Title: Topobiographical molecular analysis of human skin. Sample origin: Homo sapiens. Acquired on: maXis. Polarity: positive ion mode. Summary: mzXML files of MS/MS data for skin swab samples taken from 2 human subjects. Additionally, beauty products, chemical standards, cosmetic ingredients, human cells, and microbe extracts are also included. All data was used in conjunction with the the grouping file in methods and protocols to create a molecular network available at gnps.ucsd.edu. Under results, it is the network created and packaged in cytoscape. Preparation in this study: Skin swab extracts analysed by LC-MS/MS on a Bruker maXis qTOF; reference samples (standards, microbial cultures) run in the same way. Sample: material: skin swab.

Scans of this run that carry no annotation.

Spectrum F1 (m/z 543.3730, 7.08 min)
m/e        INTENSITY
133.0827   268
155.0710   209
177.1650   231
199.0967   216
298.2020   201
313.2802   328
337.1039   380
374.6924   209
383.1368   201
512.8697   268
534.8832   999
535.3799   738
535.8820   343
537.3527   336

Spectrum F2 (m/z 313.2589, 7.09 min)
m/e        INTENSITY
91.0538    92
95.0833    101
103.0739   92
105.0320   184
139.1144   105
149.0572   999
150.0623   110
151.1473   175
159.1152   118
239.2339   110
249.1780   101
256.1461   96
294.2839   96
311.1305   110

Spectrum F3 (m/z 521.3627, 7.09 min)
m/e        INTENSITY
133.0848   143
171.1413   69
333.1849   89
365.1310   81
415.2575   86
487.3568   96
512.8691   999
513.3719   509
513.8694   182
514.3745   148
515.3466   202
515.8503   103
516.3578   103
519.3871   103

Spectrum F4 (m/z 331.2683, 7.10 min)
m/e        INTENSITY
105.0310   131
109.0997   130
123.1157   47
125.1338   45
137.1301   84
149.0582   999
150.0609   94
221.2210   64
239.2348   228
240.2369   55
257.2477   64
275.2515   51
313.2727   579
314.2761   116

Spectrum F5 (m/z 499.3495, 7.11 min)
m/e        INTENSITY
133.0838   119
261.1070   190
295.6966   106
392.7428   119
395.2220   122
482.3460   136
490.8567   999
491.3588   540
491.8546   263
492.3629   198
493.3321   399
493.8325   187
494.3383   106
497.3628   133

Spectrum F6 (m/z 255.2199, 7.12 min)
m/e        INTENSITY
97.1015    170
109.1002   188
125.0946   274
135.1149   443
137.1308   227
139.1103   417
149.1304   445
153.1250   478
163.1468   490
167.1402   327
181.1556   296
219.2085   999
220.2114   170
237.2203   476

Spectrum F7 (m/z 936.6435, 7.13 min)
m/e        INTENSITY
129.0671   494
177.1096   306
311.1492   257
347.2516   306
395.3704   346
549.6823   277
638.1373   277
785.3174   287
811.8746   326
839.5741   356
919.6508   999
920.6659   346
933.6060   277
934.5848   267

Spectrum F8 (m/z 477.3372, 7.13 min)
m/e        INTENSITY
133.0855   185
155.0959   81
328.7653   78
362.2173   145
370.7408   81
373.2125   110
461.3449   90
468.8434   999
469.3439   634
469.8438   145
470.3455   107
471.3196   304
471.8260   333
475.3441   90

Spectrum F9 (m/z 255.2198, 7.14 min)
m/e        INTENSITY
97.0650    215
109.0990   215
111.1146   213
121.0990   291
135.1147   525
139.1090   407
143.1055   211
149.1310   622
151.1442   249
153.1254   218
163.1459   374
181.1567   241
219.2088   999
237.2204   301

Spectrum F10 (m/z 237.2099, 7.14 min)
m/e        INTENSITY
97.1082    442
99.0793    423
115.1122   423
121.1005   615
123.1147   769
135.1157   442
137.1265   442
149.1319   461
151.1486   442
152.1535   442
163.0728   692
174.9018   423
193.1884   538
219.2092   999

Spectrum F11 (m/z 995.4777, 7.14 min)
m/e        INTENSITY
105.0306   257
111.0422   317
129.0510   273
177.0875   999
178.0905   323
201.1108   273
255.1541   171
273.1691   495
377.1931   396
401.2154   314
473.2718   304
577.2990   384
601.3204   488
602.3220   190

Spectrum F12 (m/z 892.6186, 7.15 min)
m/e        INTENSITY
113.0566   177
133.0822   269
177.1107   411
178.1349   177
311.1903   191
417.3620   191
441.2788   290
615.4180   198
635.3278   213
770.4616   184
875.6348   999
876.6282   340
877.6295   184
889.5592   234

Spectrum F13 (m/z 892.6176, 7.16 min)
m/e        INTENSITY
105.0296   438
133.0839   999
177.1109   666
181.1084   438
221.1394   806
309.1823   456
337.1036   578
365.1404   561
578.2964   508
589.7892   508
875.6396   684
876.6244   806
877.6499   719
890.5164   736

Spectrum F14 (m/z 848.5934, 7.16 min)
m/e        INTENSITY
117.0893   273
133.0820   245
177.1133   405
213.1234   226
217.0831   226
221.1361   443
285.2713   330
337.1104   255
345.0945   236
635.3691   311
719.3747   264
831.6066   999
832.6016   895
845.5479   292

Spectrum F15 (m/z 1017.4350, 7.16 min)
m/e        INTENSITY
167.0975   675
175.0700   675
177.0896   999
183.0964   864
245.1306   648
273.1673   973
351.6924   675
427.2093   729
473.2396   648
602.3268   918
694.3838   999
695.3574   945
779.6769   675
816.9969   702

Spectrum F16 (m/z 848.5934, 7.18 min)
m/e        INTENSITY
121.1031   293
177.1081   727
221.1336   358
285.2699   413
313.2741   293
397.2336   315
507.3330   337
515.8948   402
609.4572   282
831.6013   999
832.6100   532
844.5135   326
845.4899   456
846.5048   293

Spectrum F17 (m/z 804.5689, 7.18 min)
m/e        INTENSITY
117.0889   230
133.0817   333
265.1626   307
285.2797   256
293.1764   768
294.1836   333
311.1850   999
312.1928   416
329.1952   467
330.1991   224
547.4007   922
548.4058   397
787.5751   794
788.5674   320

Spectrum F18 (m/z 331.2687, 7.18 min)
m/e        INTENSITY
95.0836    83
105.0324   50
109.0997   220
123.1158   50
149.0577   533
151.1483   74
221.2230   70
239.2353   581
240.2386   100
257.2467   159
258.2482   67
275.2544   46
313.2718   999
314.2742   268

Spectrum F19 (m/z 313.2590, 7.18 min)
m/e        INTENSITY
105.0327   372
123.1146   160
135.0436   186
149.0565   787
150.0582   124
151.1447   108
161.0928   127
177.0877   173
239.2369   144
257.2438   388
258.2450   121
275.2540   127
293.1759   268
311.1603   999

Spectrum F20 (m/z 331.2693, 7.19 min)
m/e        INTENSITY
95.0844    114
109.1004   79
123.1153   159
127.1458   52
137.1295   129
149.0583   432
150.0607   56
155.1756   46
221.2256   60
239.2351   509
240.2392   130
257.2454   196
313.2722   999
314.2741   280

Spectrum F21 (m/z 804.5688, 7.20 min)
m/e        INTENSITY
133.0835   376
184.0695   290
265.1624   333
293.1757   999
294.1791   495
311.1891   752
312.1915   350
313.2653   299
329.1974   794
547.3997   982
548.4089   709
787.5729   956
788.5775   350
789.5782   427

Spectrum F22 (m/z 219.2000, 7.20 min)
m/e        INTENSITY
91.0596    343
103.0546   359
111.1157   343
119.0814   375
121.1000   609
123.1135   343
135.1154   968
149.1306   718
163.0898   437
163.1429   999
164.1479   343
177.0593   468
177.1654   531
217.1036   609

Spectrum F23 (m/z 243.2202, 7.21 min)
m/e        INTENSITY
95.0851    313
101.0584   378
103.0745   328
107.0850   313
109.1001   626
115.0739   219
117.0900   999
123.1155   293
135.1159   293
149.1297   229
153.1250   278
163.1437   303
181.1553   313
187.1687   318

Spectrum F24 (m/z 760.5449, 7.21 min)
m/e        INTENSITY
133.0832   239
157.1229   115
177.1135   147
185.0632   104
223.1538   104
285.2794   135
309.1866   183
329.3055   219
367.1307   104
479.3846   119
503.3020   135
743.5502   999
744.5524   605
757.4641   123

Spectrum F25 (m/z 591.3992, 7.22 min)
m/e        INTENSITY
157.0984   43
411.3605   999
412.3635   381
413.3661   54
429.3715   111
430.3703   43

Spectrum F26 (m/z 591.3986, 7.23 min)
m/e        INTENSITY
411.3589   999
412.3641   267
413.3706   80
429.3723   138
430.3708   45

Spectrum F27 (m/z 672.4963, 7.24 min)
m/e        INTENSITY
105.0304   87
133.0845   226
149.0596   112
163.0716   158
177.1091   177
309.1907   102
329.3024   110
332.1443   77
343.1537   145
459.2805   264
612.4825   75
655.4949   999
656.5025   382
657.4979   123

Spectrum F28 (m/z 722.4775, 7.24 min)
m/e        INTENSITY
111.0426   560
126.0626   609
242.1730   560
286.0748   560
299.1883   633
337.1067   560
365.1275   999
366.1422   633
398.3611   609
402.2115   560
425.2395   657
448.1674   560
717.8192   682
719.4318   731

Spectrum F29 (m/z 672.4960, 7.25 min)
m/e        INTENSITY
117.0906   87
133.0838   234
149.0583   91
163.0725   104
177.1095   245
221.1375   111
265.1607   93
285.2745   190
309.1885   93
329.3025   201
459.2767   152
655.4983   999
656.4988   393
657.5007   95

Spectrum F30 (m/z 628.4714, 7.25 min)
m/e        INTENSITY
91.0501    107
105.0746   120
109.0634   111
133.0847   272
154.0922   107
177.1114   161
265.1648   285
285.2814   227
329.3025   194
365.1388   173
412.4838   116
415.2479   140
611.4722   999
612.4757   289

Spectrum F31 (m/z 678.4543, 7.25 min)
m/e        INTENSITY
105.0298   52
337.1009   505
338.1066   142
339.1047   49
365.1336   999
366.1380   252
367.1358   47
641.4059   45

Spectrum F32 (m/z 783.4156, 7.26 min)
m/e        INTENSITY
110.0206   771
179.0011   999
198.1778   628
209.1313   628
282.2041   628
321.2029   628
365.1397   942
366.1321   656
383.1059   628
411.3338   713
452.2849   685
453.3298   685
498.9953   856
744.4474   685

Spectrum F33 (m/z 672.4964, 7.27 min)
m/e        INTENSITY
105.0319   445
163.0728   950
245.1369   267
279.1931   237
281.2499   237
285.2762   277
333.1649   287
337.0970   455
353.0777   247
365.1341   297
471.2919   307
655.5024   999
656.5007   455
666.4647   317

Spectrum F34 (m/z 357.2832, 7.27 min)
m/e        INTENSITY
91.0539    56
105.0326   373
133.0959   49
163.0731   999
165.1651   52
247.2401   96
265.2478   180
266.2530   64
293.2892   49
329.1960   58
332.2931   51
339.2823   172
340.2864   66
355.2796   126

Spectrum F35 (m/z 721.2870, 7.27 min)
m/e        INTENSITY
105.0322   800
106.0346   159
111.0434   204
123.0427   194
177.0899   999
178.0926   294
179.1013   125
365.1326   140
377.1920   187
378.1977   344
506.2499   110
579.3070   137
717.3720   242
719.3845   112

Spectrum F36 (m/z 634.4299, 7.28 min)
m/e        INTENSITY
156.9759   247
235.2009   333
293.2177   430
309.1465   247
311.1458   483
321.1710   279
322.6620   247
337.0991   999
344.3753   279
365.1276   537
369.1486   311
464.2357   322
631.3383   269
631.4352   322

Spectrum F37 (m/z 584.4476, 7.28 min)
m/e        INTENSITY
133.0858   184
177.1139   74
221.1357   183
265.1636   62
267.1493   52
285.2774   156
329.3024   113
371.2292   205
372.2220   67
567.4448   999
568.4477   335
569.4521   173
581.3629   314
582.3650   229

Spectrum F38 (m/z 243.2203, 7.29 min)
m/e        INTENSITY
103.0733   966
109.0994   355
117.0892   710
125.0943   330
139.1095   479
145.1217   999
159.1344   347
163.1465   314
173.1517   825
187.1683   421
189.0820   314
205.1900   644
215.2010   371
223.2078   429

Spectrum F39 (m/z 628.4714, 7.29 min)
m/e        INTENSITY
121.1098   165
167.1028   159
177.1084   159
221.1404   311
252.0422   159
257.1591   159
265.1363   159
293.1937   185
299.2605   172
365.1307   192
384.1922   212
426.2036   165
611.4702   999
612.4827   364

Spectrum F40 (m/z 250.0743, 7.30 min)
m/e        INTENSITY
105.0322   55
176.0612   118
177.0652   73
178.0752   46
202.0633   41
203.0702   264
204.0782   214
205.0812   41
232.0741   999
233.0770   182

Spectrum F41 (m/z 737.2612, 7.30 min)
m/e        INTENSITY
105.0312   47
204.0797   99
232.0742   771
233.0784   96
250.0845   999
251.0883   80
362.2080   372
363.2131   50
379.2359   166
380.2397   52

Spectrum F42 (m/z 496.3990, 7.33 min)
m/e        INTENSITY
133.0844   96
177.1104   134
239.1432   41
283.1728   279
285.2758   116
329.2993   67
479.3929   999
480.3951   219
481.3992   53

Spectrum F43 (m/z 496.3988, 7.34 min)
m/e        INTENSITY
133.0845   172
177.1105   113
283.1730   183
285.2769   89
329.3015   61
479.3921   999
480.3961   250
481.3975   51

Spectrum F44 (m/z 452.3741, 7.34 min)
m/e        INTENSITY
133.0846   157
177.1107   149
221.1362   45
239.1473   336
285.2760   156
413.3792   47
435.3656   999
436.3702   207
437.3729   59

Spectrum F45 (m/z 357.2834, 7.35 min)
m/e        INTENSITY
95.0833    83
105.0317   421
111.1170   87
121.0984   128
123.1134   79
135.1177   134
163.0737   999
247.2397   228
265.2499   494
266.2532   102
283.2625   106
339.2874   268
340.2876   203
355.2744   136

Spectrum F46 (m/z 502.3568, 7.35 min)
m/e        INTENSITY
111.0447   999
119.0835   533
207.1349   466
219.1357   466
230.1513   710
244.0142   510
287.1417   599
336.1711   533
357.2175   510
369.7176   533
457.9384   466
481.4235   466
483.4059   644
500.8221   577

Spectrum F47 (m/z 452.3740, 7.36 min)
m/e        INTENSITY
133.0842   172
177.1096   112
239.1480   296
240.1514   43
241.2516   49
285.2761   183
329.3000   62
435.3668   999
436.3701   346
437.3735   60

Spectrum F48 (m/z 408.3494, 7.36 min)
m/e        INTENSITY
107.0690   82
133.0841   169
177.1090   112
195.1207   399
196.1233   53
251.0446   140
285.2745   100
347.3064   59
365.1357   55
391.3386   999
392.3425   320
393.3467   64

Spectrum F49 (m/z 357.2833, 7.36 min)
m/e        INTENSITY
105.0327   216
121.1017   90
135.1152   96
139.1073   69
151.1449   70
163.0738   999
165.1604   65
247.2401   98
265.2497   342
266.2529   85
267.2610   74
339.2874   379
340.2928   69
355.2806   105

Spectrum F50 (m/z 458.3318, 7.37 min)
m/e        INTENSITY
151.1522   379
205.1084   430
224.9213   379
241.1469   379
282.2809   465
283.2906   413
300.2883   517
311.2789   551
343.2286   396
359.2910   430
423.3087   585
424.3176   396
441.3234   482
456.4390   999

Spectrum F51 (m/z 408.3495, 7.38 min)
m/e        INTENSITY
127.1448   45
133.0847   138
177.1095   96
195.1208   325
196.1242   56
251.0447   283
252.0442   44
285.2747   59
391.3393   999
392.3415   163

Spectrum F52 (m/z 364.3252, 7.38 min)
m/e        INTENSITY
125.1316   46
133.0843   200
151.0951   999
152.1005   67
155.1765   69
163.0744   50
165.0786   66
197.2228   74
243.0984   75
285.2745   58
319.1997   53
337.1957   51
347.3138   582
348.3120   279

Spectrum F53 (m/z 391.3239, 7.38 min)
m/e        INTENSITY
91.0519    73
99.0437    60
133.0826   120
151.0933   71
170.0739   68
175.0254   76
195.1222   338
251.0445   999
252.0481   220
300.1759   63
303.1733   65
303.2079   57
351.2379   65
389.3925   93

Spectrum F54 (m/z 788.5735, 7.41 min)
m/e        INTENSITY
115.1123   531
173.1511   999
231.1910   999
289.2349   577
291.2362   375
337.1125   375
365.1346   484
365.2968   375
389.0712   468
408.3636   375
429.2465   406
443.3197   437
771.5717   796
786.4787   437

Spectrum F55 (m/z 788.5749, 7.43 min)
m/e        INTENSITY
115.0611   406
133.1028   362
173.1526   999
174.1587   449
175.1308   362
175.1518   347
215.1247   362
231.1949   478
231.2265   362
365.1351   377
408.2953   377
483.2753   377
568.8697   420
771.5828   478

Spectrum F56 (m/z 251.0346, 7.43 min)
m/e        INTENSITY
91.0557    450
111.0761   416
114.0629   450
121.0966   483
125.1290   450
135.1154   416
152.0618   999
153.0684   716
155.0388   416
157.0031   416
163.1451   533
192.1838   433
233.0358   633
233.2271   566

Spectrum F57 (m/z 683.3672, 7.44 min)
m/e        INTENSITY
223.0288   153
227.1080   153
291.1681   173
322.1476   180
337.1053   939
338.1045   752
338.3617   160
365.1328   999
366.1349   972
367.1385   220
392.4389   160
413.1895   213
666.4691   160
667.5165   153

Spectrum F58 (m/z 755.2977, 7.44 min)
m/e        INTENSITY
337.0979   45
365.1350   999
366.1384   262
367.1375   79
413.1836   162

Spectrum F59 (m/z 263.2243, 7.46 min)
m/e        INTENSITY
91.0557    107
105.0688   111
109.1011   120
131.1101   128
147.1177   111
149.1326   124
161.1299   299
177.1544   107
179.1757   171
180.1786   132
205.1950   141
228.1469   132
245.2263   999
261.1082   683

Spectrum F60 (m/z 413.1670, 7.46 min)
m/e        INTENSITY
142.0800   94
153.0549   102
177.0915   98
224.0097   102
252.0520   119
253.0535   164
273.0258   999
274.0264   233
291.0432   152
351.3051   102
364.3926   143
394.4025   196
395.3999   172
411.2908   139

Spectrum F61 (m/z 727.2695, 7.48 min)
m/e        INTENSITY
337.1020   999
337.2328   140
338.1051   195
338.2369   47
339.1086   47
339.2515   58

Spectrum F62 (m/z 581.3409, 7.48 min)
m/e        INTENSITY
213.1175   699
227.1778   599
237.1069   599
241.0972   649
267.1584   999
277.1698   599
281.1360   699
303.2369   724
314.1932   599
320.2233   649
457.3510   724
486.1589   699
551.3001   749
564.5192   649

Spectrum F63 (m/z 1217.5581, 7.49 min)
m/e        INTENSITY
105.0321   342
177.0894   369
201.1099   999
377.1873   353
495.2580   337
695.3585   706
745.3392   445
895.4631   364
896.4833   331
945.4441   402
946.4546   342
1212.6515  478
1213.6511  662
1214.6510  391

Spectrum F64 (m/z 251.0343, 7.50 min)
m/e        INTENSITY
95.0832    428
109.0985   381
111.0784   396
116.0589   412
123.1174   365
139.1400   365
147.0180   412
171.0943   381
177.1622   381
195.1246   412
233.0333   396
233.2225   999
245.9433   381
249.1454   539

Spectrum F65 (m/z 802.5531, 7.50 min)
m/e        INTENSITY
251.0437   210
253.0529   70
283.2607   167
284.2690   116
329.1397   73
364.3885   105
391.1964   140
413.1827   999
414.1816   189
414.2617   105
431.2010   75
503.2969   75
559.2773   78
563.3907   75

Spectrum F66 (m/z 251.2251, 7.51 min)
m/e        INTENSITY
109.1008   234
111.0782   187
111.1177   286
115.1121   177
121.0997   302
123.1128   338
135.1158   411
149.1319   286
151.1448   380
153.0681   270
163.1469   307
233.0771   203
233.2231   999
234.2313   265

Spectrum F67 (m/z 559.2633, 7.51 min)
m/e        INTENSITY
135.1172   352
142.9365   999
148.0565   394
225.1448   366
265.1422   422
283.1494   816
303.2459   352
309.2755   450
365.1443   380
373.1007   394
439.3358   478
480.4466   380
551.4731   366
557.4608   465

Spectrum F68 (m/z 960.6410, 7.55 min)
m/e        INTENSITY
309.2769   999
310.2809   199
311.2856   87
319.1748   83
330.1289   83
409.2031   83
422.9014   87
491.4293   94
499.3724   90
545.3367   119
590.0067   87
603.3030   188
635.8834   83
943.6536   98

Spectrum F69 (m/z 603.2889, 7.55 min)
m/e        INTENSITY
131.0872   205
155.1427   222
201.9881   205
221.1414   222
261.1076   452
262.1082   299
277.2560   205
302.2185   205
337.0987   376
359.2794   205
365.1338   999
366.1461   393
367.2749   316
459.3219   213

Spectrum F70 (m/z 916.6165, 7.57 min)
m/e        INTENSITY
123.1155   73
175.9840   112
298.1538   70
309.2766   999
310.2777   121
486.5712   90
525.4002   79
531.3779   76
657.9808   109
675.9738   81
677.9680   81
772.4602   73
899.6376   163
900.6119   93

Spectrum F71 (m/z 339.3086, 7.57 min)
m/e        INTENSITY
91.0538    53
105.0296   47
129.0872   42
134.0009   53
142.1652   51
153.1163   45
163.0748   102
197.9733   53
229.1900   42
299.1708   51
303.2998   45
313.2072   53
337.1028   999
337.2332   68

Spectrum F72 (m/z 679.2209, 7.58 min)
m/e        INTENSITY
105.0337   45
337.1027   479
338.1057   148
365.1335   999
366.1359   217
367.1373   61

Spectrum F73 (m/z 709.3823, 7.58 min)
m/e        INTENSITY
337.1000   42
365.1344   999
366.1383   199
367.1380   61

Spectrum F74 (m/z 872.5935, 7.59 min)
m/e        INTENSITY
91.0518    48
134.0883   57
177.1126   50
211.1281   52
309.2789   999
310.2793   126
313.2597   52
337.1057   76
338.0943   52
397.3253   78
487.2858   61
836.6733   55
855.6029   52
856.5996   99

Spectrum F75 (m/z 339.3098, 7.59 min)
m/e        INTENSITY
97.1022    50
103.0766   55
127.1473   62
139.1095   60
163.0797   53
164.1524   46
167.0225   46
177.1674   62
251.2363   55
257.2443   112
265.2491   82
304.3058   50
321.3117   68
337.1025   999

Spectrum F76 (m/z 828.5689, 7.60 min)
m/e        INTENSITY
173.1519   122
231.1965   116
309.2772   999
310.2810   298
311.2817   110
337.1021   85
337.2029   94
365.1313   260
399.3312   135
534.3053   85
565.2653   88
811.5840   128
812.5818   141
825.9793   94

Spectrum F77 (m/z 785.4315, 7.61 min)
m/e        INTENSITY
93.0700    772
145.1029   409
185.0762   363
309.2765   893
310.2792   439
413.3441   363
424.3208   409
473.1959   863
529.2266   454
532.4661   378
767.5526   439
781.4731   651
782.4666   999
783.5190   560

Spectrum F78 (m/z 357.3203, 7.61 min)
m/e        INTENSITY
105.0302   229
109.1013   67
111.1146   102
135.1161   151
157.1202   97
163.0737   999
163.1459   81
171.1406   64
181.1562   66
251.2395   99
255.2244   82
303.3017   100
321.3138   319
322.3179   114

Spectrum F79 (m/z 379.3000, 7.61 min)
m/e        INTENSITY
121.0308   333
137.0955   359
161.0922   448
175.1540   282
183.1016   282
214.0442   295
255.2047   269
331.2168   474
337.1024   999
337.2364   704
337.2642   307
361.3058   500
362.3099   423
377.2872   333

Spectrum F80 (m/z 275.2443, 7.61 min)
m/e        INTENSITY
103.0706   41
145.1216   70
159.1355   41
187.1630   45
257.2454   999
258.2484   239

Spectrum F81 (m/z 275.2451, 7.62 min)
m/e        INTENSITY
103.0737   86
117.0894   56
131.1044   40
215.2001   44
257.2466   999
258.2480   145

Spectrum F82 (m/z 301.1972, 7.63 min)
m/e        INTENSITY
95.0833    73
103.0754   71
109.0985   73
113.0629   79
123.1155   62
125.0925   66
216.2058   95
240.2368   270
257.2461   300
258.2490   999
259.2523   197
275.2546   81
276.2591   309
277.2599   116

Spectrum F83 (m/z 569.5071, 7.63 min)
m/e        INTENSITY
99.0610    632
101.0451   379
117.0334   721
117.0678   430
135.1102   405
239.2344   999
515.3500   367
535.4652   620
537.0161   417
551.4291   417
551.5209   658
552.5193   392
567.3838   885
567.4659   367

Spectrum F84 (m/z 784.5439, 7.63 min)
m/e        INTENSITY
103.0565   136
159.1201   118
203.1000   114
221.2271   136
231.0538   131
309.2776   999
310.2800   517
531.3215   372
660.4667   140
767.5457   118
768.5532   127
781.4694   259
781.6204   131
782.4662   162

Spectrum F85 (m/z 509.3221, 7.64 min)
m/e        INTENSITY
97.0586    405
141.1286   362
149.1773   579
175.1569   391
177.1465   362
187.2132   347
191.2422   362
255.2888   420
283.2575   362
427.4102   377
471.4850   391
493.5678   999
506.5097   782
507.4989   826

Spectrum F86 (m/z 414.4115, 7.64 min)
m/e        INTENSITY
95.1153    821
128.0255   713
143.1198   928
177.1680   999
198.1338   749
244.2435   821
261.2743   749
282.2129   892
317.3493   749
331.3146   964
378.4381   749
386.0930   892
399.4916   785
412.4974   785

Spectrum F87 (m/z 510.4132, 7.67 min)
m/e        INTENSITY
115.1358   77
125.1346   79
133.1664   260
177.2234   249
213.1914   63
221.2745   66
227.2676   74
245.3071   71
247.2859   71
265.3276   85
283.3488   271
493.7208   999
494.7261   342
495.7615   66

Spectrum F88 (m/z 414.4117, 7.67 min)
m/e        INTENSITY
92.1107    115
150.1758   120
164.0118   97
172.1902   88
281.3339   97
364.9115   101
371.2453   106
395.6518   88
396.6678   999
397.4343   92
397.6714   483
398.1183   64
398.6754   92

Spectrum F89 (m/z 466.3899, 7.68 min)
m/e        INTENSITY
133.1678   307
151.1939   42
157.1847   42
177.2250   116
181.1106   44
239.2983   328
240.3010   127
283.3491   42
328.8899   46
377.4327   73
449.6669   999
450.6675   264
451.5388   46
451.6750   48

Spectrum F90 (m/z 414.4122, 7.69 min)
m/e        INTENSITY
243.2650   95
271.3239   100
291.2639   100
361.9582   115
372.3038   95
396.6700   999
396.7132   110
397.6736   440
398.6883   185

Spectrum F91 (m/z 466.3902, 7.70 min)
m/e        INTENSITY
133.1253   135
147.1635   45
177.1667   207
178.1646   47
195.1843   49
227.2528   55
239.2228   303
240.2281   97
337.3794   47
411.4749   49
427.3312   47
449.5238   999
450.5280   307
451.5212   116
